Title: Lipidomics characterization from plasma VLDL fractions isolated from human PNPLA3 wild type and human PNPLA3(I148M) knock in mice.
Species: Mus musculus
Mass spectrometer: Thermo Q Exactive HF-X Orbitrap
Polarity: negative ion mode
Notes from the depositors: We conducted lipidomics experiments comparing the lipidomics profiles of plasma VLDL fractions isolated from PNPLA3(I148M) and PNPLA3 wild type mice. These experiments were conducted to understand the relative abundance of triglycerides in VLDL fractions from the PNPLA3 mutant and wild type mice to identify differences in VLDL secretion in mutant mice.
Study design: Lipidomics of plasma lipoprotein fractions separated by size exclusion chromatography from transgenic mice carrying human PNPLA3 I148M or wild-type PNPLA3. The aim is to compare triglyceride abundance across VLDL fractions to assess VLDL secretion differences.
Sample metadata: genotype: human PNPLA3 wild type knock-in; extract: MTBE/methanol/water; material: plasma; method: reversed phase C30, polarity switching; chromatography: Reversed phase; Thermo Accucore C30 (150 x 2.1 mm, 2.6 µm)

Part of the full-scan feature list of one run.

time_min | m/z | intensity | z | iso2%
0.06 | 258.916 | 1.9e5 | - | -
0.06 | 309.857 | 1.9e5 | - | -
0.06 | 242.176 | 1.6e5 | - | -
0.06 | 247.105 | 1.2e5 | - | -
0.09 | 222.962 | 1.2e5 | - | -
0.16 | 326.904 | 6.5e4 | - | -
0.18 | 225.908 | 1.1e5 | - | -
0.18 | 550.881 | 5.1e4 | - | -
0.22 | 249.119 | 5.1e4 | - | -
0.25 | 224.988 | 8.2e4 | - | -
0.25 | 500.906 | 7.0e4 | - | -
0.28 | 235.919 | 5.0e4 | - | -
0.33 | 249.964 | 5.3e4 | - | -
0.33 | 297.060 | 4.9e4 | - | -
0.33 | 514.922 | 4.8e4 | - | -
0.36 | 362.876 | 1.8e5 | - | -
0.36 | 260.916 | 1.4e5 | - | -
0.36 | 275.100 | 1.1e5 | - | -
0.36 | 371.902 | 1.1e5 | - | -
0.36 | 239.903 | 7.2e4 | - | -
0.36 | 322.887 | 7.0e4 | - | -
0.36 | 446.906 | 5.8e4 | - | -
0.36 | 275.880 | 5.6e4 | - | -
0.36 | 335.892 | 5.3e4 | - | -
0.37 | 249.214 | 6.5e4 | - | -
0.39 | 250.161 | 5.4e4 | - | -
0.39 | 618.868 | 4.9e4 | - | -
0.40 | 248.730 | 7.7e4 | - | -
0.40 | 492.856 | 4.8e4 | - | -
0.46 | 249.010 | 8.0e4 | - | -
0.48 | 346.997 | 5.8e4 | - | -
0.49 | 299.919 | 5.5e4 | - | -
0.51 | 224.986 | 7.9e4 | - | -
0.52 | 249.006 | 1.9e5 | - | -
0.54 | 229.998 | 5.2e4 | - | -
0.55 | 207.837 | 1.5e5 | - | -
0.55 | 205.839 | 1.3e5 | - | -
0.55 | 312.043 | 5.9e4 | - | -
0.57 | 248.937 | 5.9e4 | - | -
0.60 | 550.881 | 5.0e4 | - | -
